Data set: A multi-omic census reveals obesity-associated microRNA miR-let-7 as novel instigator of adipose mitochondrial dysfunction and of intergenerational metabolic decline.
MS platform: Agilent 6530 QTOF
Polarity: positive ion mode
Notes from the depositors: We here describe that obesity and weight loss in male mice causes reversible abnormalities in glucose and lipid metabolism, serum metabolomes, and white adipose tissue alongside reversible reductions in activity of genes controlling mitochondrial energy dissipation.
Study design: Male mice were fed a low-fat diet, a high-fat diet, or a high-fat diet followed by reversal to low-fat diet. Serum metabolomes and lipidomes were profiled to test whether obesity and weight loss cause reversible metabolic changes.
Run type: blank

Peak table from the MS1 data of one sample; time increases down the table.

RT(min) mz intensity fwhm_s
1.95 109.074 1.2e3 5
1.95 194.116 9.9e2 2
1.96 207.985 1.9e3 113
1.96 130.967 1.1e3 16
1.97 132.101 2.7e3 3
1.97 200.996 9.0e2 10
1.97 109.947 8.8e2 14
1.98 149.986 1.4e3 36
1.98 172.959 8.9e2 12
1.99 145.036 1.2e3 9
2.00 173.076 1.1e3 5
2.00 223.994 2.3e3 27
2.00 144.036 1.4e3 12
2.00 146.070 1.2e3 10
2.01 180.991 1.8e3 7
2.01 100.159 7.8e2 4
2.01 159.968 1.4e3 6
2.02 223.070 2.4e3 4
2.02 132.005 8.2e2 11
2.02 239.042 7.6e2 2
2.02 298.184 7.5e2 4
2.03 139.966 1.9e3 3
2.03 196.094 1.2e3 4
2.03 194.119 1.1e3 5
2.03 138.967 9.6e2 4
2.04 224.126 1.1e3 15
2.04 113.962 9.4e2 14
2.04 123.058 9.3e2 11
2.04 186.073 1.9e3 3
2.04 186.973 9.1e2 3
2.05 200.033 1.0e3 3
2.05 184.057 3.5e3 3
2.05 274.127 2.1e3 4
2.05 162.076 1.3e3 3
2.05 165.006 9.9e2 2
2.05 208.945 7.5e2 1
2.06 313.038 2.9e3 3
2.06 157.021 1.9e3 2
2.06 319.051 1.7e3 3
2.06 144.036 1.5e3 7
2.06 116.072 1.4e3 4
2.07 136.050 3.4e3 2
2.07 299.047 2.4e3 3
2.07 143.959 1.3e3 18
2.07 152.027 1.1e3 4
2.07 165.009 8.7e2 3
2.07 287.888 8.0e2 13
2.07 100.933 7.4e2 9
2.07 132.002 8.5e2 2
2.09 289.068 2.5e3 4
2.09 311.050 9.4e2 2
2.09 197.997 8.5e2 4
2.09 391.283 1.5e3 72
2.09 187.056 1.1e3 2
2.09 131.929 8.5e2 11
2.10 139.964 2.5e3 55
2.10 200.992 8.7e2 3
2.10 259.069 1.2e3 3
2.11 82.023 7.6e2 3
2.11 172.957 9.6e2 13
2.12 263.076 2.7e3 38
2.12 716.121 1.0e3 19
2.12 194.117 1.4e3 10
2.13 143.993 9.2e2 11
2.13 234.998 8.8e2 5
2.13 234.953 8.3e2 2
2.13 223.993 2.7e3 10
2.13 960.965 8.7e2 6
2.13 102.128 7.4e2 8
2.14 159.966 1.4e3 4
2.15 142.056 1.3e3 2
2.15 122.142 8.0e2 4
2.15 180.990 2.0e3 44
2.15 145.035 1.2e3 4
2.15 130.965 1.1e3 7
2.15 138.965 1.0e3 11
2.16 200.996 8.0e2 3
2.16 257.966 1.5e3 7
2.16 413.267 8.8e2 5
2.16 142.089 7.4e2 4
2.17 128.067 8.1e2 6
2.17 195.993 2.0e3 45
2.17 183.985 1.8e3 2
2.17 193.930 1.1e3 6
2.17 944.992 9.3e2 33
2.18 178.121 1.4e3 8
2.18 159.969 1.4e3 8
2.18 391.286 1.1e3 2
2.18 183.094 7.9e2 2
2.18 275.092 7.8e2 3
2.19 144.035 1.3e3 3
2.19 198.001 9.2e2 15
2.20 159.003 2.4e3 11
2.20 257.969 1.3e3 4
2.20 96.962 1.3e3 34
2.20 391.282 1.1e3 3
2.21 234.947 8.2e2 3
2.22 183.988 1.8e3 37
2.22 146.069 1.0e3 7
2.22 60.047 1.4e3 6
2.22 159.967 1.3e3 2
2.22 130.966 1.2e3 28
2.22 89.008 1.1e3 3
2.22 60.986 1.0e3 13
2.24 142.056 1.3e3 5
2.25 223.993 2.4e3 18
2.25 123.054 7.9e2 4
2.25 391.288 1.0e3 4
2.25 234.951 9.0e2 7
2.25 183.094 7.6e2 4
2.26 257.967 1.5e3 8
2.26 146.069 1.2e3 10
2.26 247.943 8.4e2 8
2.26 100.932 7.7e2 2
2.26 156.046 1.4e3 15
2.26 140.963 1.4e3 27
2.27 413.267 9.2e2 8
2.27 113.963 8.9e2 5
2.28 135.101 2.4e3 3
2.28 136.053 1.4e3 2
2.28 108.961 1.1e3 20
2.28 234.947 8.3e2 3
2.28 236.941 7.9e2 8
2.29 159.004 2.4e3 6
2.29 157.083 1.7e3 3
2.29 178.123 1.6e3 21
2.29 117.092 1.5e3 3
2.29 143.993 8.3e2 8
2.30 115.526 9.4e2 4
2.31 145.037 1.5e3 10
2.31 419.313 8.3e2 4
2.31 247.946 7.9e2 4
2.31 136.056 1.4e3 5
2.31 140.966 1.2e3 3
2.32 144.034 1.3e3 3
2.33 123.057 9.6e2 6
2.33 171.993 8.4e2 10
2.33 156.970 8.5e2 9
2.33 234.952 8.1e2 2
2.34 159.968 1.6e3 20
2.34 151.092 7.4e2 12
2.35 128.068 9.5e2 10
2.36 100.157 8.8e2 22
2.36 149.988 1.1e3 4
2.36 197.998 1.0e3 19
2.37 287.888 1.0e3 19
2.37 225.998 7.9e2 7
2.37 419.317 8.7e2 3
2.38 140.965 1.1e3 2
2.38 172.962 7.6e2 2
2.38 194.119 1.3e3 3
2.38 142.053 1.2e3 8
2.38 108.962 1.0e3 13
2.38 716.131 8.2e2 2
2.38 413.263 7.4e2 4
2.39 139.963 2.1e3 2
2.39 136.053 1.4e3 4
2.40 944.993 9.6e2 12
2.40 123.059 8.4e2 3
2.40 236.937 7.4e2 3
2.41 257.967 1.4e3 17
2.41 159.005 2.4e3 11
2.41 151.035 2.0e3 74
2.41 224.126 1.1e3 15
2.41 198.002 1.0e3 4
2.42 181.987 1.7e3 9
2.42 91.504 7.8e2 4
2.42 194.117 1.5e3 8
2.42 172.954 8.6e2 4
2.42 60.986 7.5e2 10
2.43 247.942 7.9e2 12
2.43 128.069 7.4e2 7
2.44 195.992 1.7e3 5
2.44 199.029 9.3e2 27
2.44 223.996 2.1e3 3
2.45 207.987 1.6e3 5
2.45 96.962 1.3e3 16
2.45 193.930 1.0e3 13
2.45 230.100 9.6e2 5
2.45 259.126 3.3e3 3
2.45 109.944 9.4e2 22
2.47 194.985 1.2e3 3
2.47 146.070 1.1e3 6
2.47 315.999 2.5e3 3
2.47 140.962 1.3e3 16
2.48 181.985 1.2e3 2
2.48 186.986 8.3e2 2
2.48 136.057 1.6e3 14
2.48 156.973 7.9e2 8
2.49 142.056 1.5e3 2
2.49 217.105 8.2e2 11
2.50 156.042 1.6e3 4
2.50 419.316 9.4e2 8
2.50 100.933 7.7e2 13
2.50 236.114 1.4e3 3
2.50 944.993 9.8e2 14
2.51 147.065 3.6e3 3
2.51 143.993 8.9e2 5
2.51 116.071 7.9e2 11
2.51 287.893 7.5e2 2
2.52 218.995 2.1e3 3
2.52 249.027 1.8e3 3
2.52 144.037 1.6e3 39
2.52 203.032 1.5e3 3
2.52 274.071 9.4e2 2
2.52 209.037 7.8e2 3
2.52 87.044 1.6e3 3
2.52 191.053 8.4e2 2
2.53 103.038 3.0e3 3
2.53 45.035 1.4e3 4
2.53 95.027 7.6e2 2
2.53 133.086 2.4e3 4
2.53 46.066 7.7e2 3
2.54 103.013 7.7e2 3
2.55 59.061 1.3e3 7
2.55 89.007 1.0e3 4
2.55 143.130 8.0e2 4
2.55 287.888 7.9e2 2
2.55 694.140 1.1e3 57
2.56 142.089 7.6e2 15
2.57 223.989 1.7e3 5
2.57 391.283 1.5e3 94
2.57 172.958 9.4e2 10
2.58 193.927 9.0e2 7
2.58 236.939 8.1e2 8
2.58 110.010 2.2e3 83
2.58 230.100 1.1e3 4
2.58 60.047 1.0e3 2
2.59 139.965 2.1e3 70
2.59 200.993 8.2e2 4
2.60 88.511 1.1e3 4
2.60 945.000 8.6e2 3
2.60 138.964 1.0e3 6
2.60 287.886 8.1e2 8
2.61 145.039 8.5e2 3
2.62 183.096 7.9e2 4
2.63 104.008 7.6e2 9
2.63 181.987 1.5e3 40
2.63 194.117 1.2e3 5
2.63 199.030 9.1e2 7
2.63 236.943 8.2e2 4
2.64 142.961 2.2e3 75
2.64 124.086 1.7e3 53
2.64 143.958 1.0e3 5
2.64 171.993 8.1e2 17
2.65 109.945 9.9e2 9
2.65 195.123 7.5e2 11
2.66 159.001 2.0e3 2
2.66 178.121 1.3e3 6
2.66 128.068 9.1e2 6
2.66 143.132 8.5e2 3
2.66 156.968 7.6e2 5
2.66 113.963 8.4e2 24
2.66 225.995 8.0e2 5
2.67 61.066 1.6e3 5
2.68 43.055 2.8e3 4
2.68 149.987 1.4e3 24
2.68 156.050 1.4e3 3
2.68 195.996 1.3e3 4
2.68 201.000 1.1e3 6
2.68 146.070 1.2e3 8
2.68 234.952 8.7e2 6
2.69 84.081 3.0e3 4
2.69 199.027 9.9e2 9
2.69 234.947 8.3e2 4
2.69 96.963 8.0e2 4
2.69 42.035 2.8e3 4
2.69 132.004 1.2e3 11
2.69 123.057 1.2e3 10
2.69 102.090 1.1e3 4
2.69 60.986 7.5e2 8
2.70 247.942 8.2e2 8
2.70 236.939 8.1e2 5
2.71 138.966 9.5e2 17
2.71 143.996 8.2e2 1
2.71 178.124 1.2e3 5
2.71 201.003 9.6e2 4
2.73 91.505 1.1e3 14
2.73 136.055 1.8e3 18
2.74 193.930 1.0e3 13
2.74 199.991 8.5e2 8
2.74 140.963 1.1e3 7
2.74 102.126 7.4e2 14
2.75 84.960 2.1e3 155
2.75 128.068 7.4e2 4
2.75 230.099 1.2e3 4
2.75 145.041 9.6e2 4
2.76 184.985 2.0e3 58
2.76 142.961 1.9e3 5
2.77 178.138 2.0e3 2
2.77 195.993 1.6e3 13
2.77 172.956 7.7e2 6
2.78 142.054 1.3e3 4
2.78 247.943 8.7e2 3
2.79 236.943 7.6e2 3
2.80 108.961 1.2e3 17
2.81 194.118 1.3e3 26
2.81 158.103 8.1e2 4
2.83 159.005 2.3e3 13
2.83 142.960 1.7e3 3
2.84 419.315 1.0e3 11
2.84 136.058 1.5e3 5
2.84 194.114 1.1e3 3
2.85 149.986 1.5e3 58
2.85 123.059 8.2e2 2
2.85 143.959 1.2e3 45
2.85 197.999 1.0e3 18
2.86 96.962 1.2e3 48
2.86 152.028 8.0e2 3
2.86 234.950 9.4e2 9
2.86 109.946 7.5e2 11
2.88 151.033 1.5e3 10
2.89 151.094 1.0e3 7
2.89 89.008 9.8e2 8
2.89 303.014 7.6e2 6
2.90 132.003 9.2e2 13
2.91 234.135 1.6e3 2
2.91 195.995 1.4e3 2
2.91 142.054 1.4e3 14
2.91 130.966 1.2e3 10
2.91 225.996 7.7e2 25
2.92 224.126 1.2e3 19
2.92 143.993 1.0e3 7
2.92 234.953 7.9e2 2
2.92 102.126 7.8e2 10
2.93 108.964 8.6e2 6
2.93 99.044 7.5e2 6
2.94 88.509 9.7e2 20
2.95 172.957 9.1e2 10
2.96 56.943 1.1e3 14
2.97 959.965 2.9e3 64
2.97 159.006 2.4e3 11
2.98 152.023 7.4e2 4
2.98 236.939 9.9e2 9
2.98 138.966 8.5e2 2
2.99 149.988 1.1e3 2
2.99 193.929 9.6e2 8
2.99 172.960 8.3e2 2
3.00 180.990 1.5e3 14
3.01 184.986 1.7e3 44
3.01 89.008 8.3e2 5
3.01 109.076 1.2e3 36
3.01 132.004 8.4e2 5
3.01 113.962 8.4e2 12
3.02 194.117 1.5e3 9
3.02 138.964 1.0e3 7
3.02 140.962 1.4e3 24
3.02 60.047 1.2e3 25
3.02 123.055 1.1e3 15
3.02 151.096 8.1e2 5
3.03 419.314 1.2e3 43
3.03 225.999 8.5e2 6
3.03 287.890 9.6e2 9
3.03 694.138 8.1e2 3
3.03 88.981 7.9e2 14
3.03 199.026 7.5e2 5
3.05 109.946 1.0e3 6
3.05 143.132 8.7e2 8
3.05 180.988 1.4e3 3
3.06 152.026 8.4e2 2
3.06 197.999 1.1e3 10
3.06 186.976 8.6e2 2
3.07 247.943 9.1e2 17
3.07 200.994 7.5e2 6
3.08 144.036 1.6e3 31
3.08 82.023 7.8e2 7
3.09 152.030 8.3e2 9
3.09 145.038 1.2e3 6
3.10 257.968 1.4e3 22
3.10 142.086 8.0e2 2
3.11 159.007 2.6e3 2
3.11 156.968 8.6e2 4
3.11 186.969 7.5e2 4
3.12 207.988 1.4e3 4
3.12 140.965 9.9e2 2
3.12 89.007 8.3e2 6
3.12 183.095 7.7e2 7
3.13 224.126 1.5e3 5
3.13 199.031 8.7e2 4
3.13 132.101 9.2e2 5
3.16 193.932 7.7e2 2
3.16 111.013 7.4e2 2
3.16 142.961 2.0e3 43
3.16 183.989 1.3e3 6
3.16 198.111 1.2e3 4
3.16 109.077 1.0e3 3
3.16 88.509 9.0e2 8
3.16 142.087 7.9e2 3
3.17 234.029 1.1e3 4
3.17 115.077 9.4e2 5
3.17 102.127 8.3e2 15
3.17 180.990 1.5e3 8
3.18 136.055 1.6e3 24
3.18 142.052 1.4e3 5
3.18 287.890 9.5e2 9
3.19 60.047 1.4e3 27
3.19 158.102 8.1e2 3
3.19 145.036 1.1e3 13
3.20 172.956 9.6e2 19
3.20 151.095 7.6e2 6
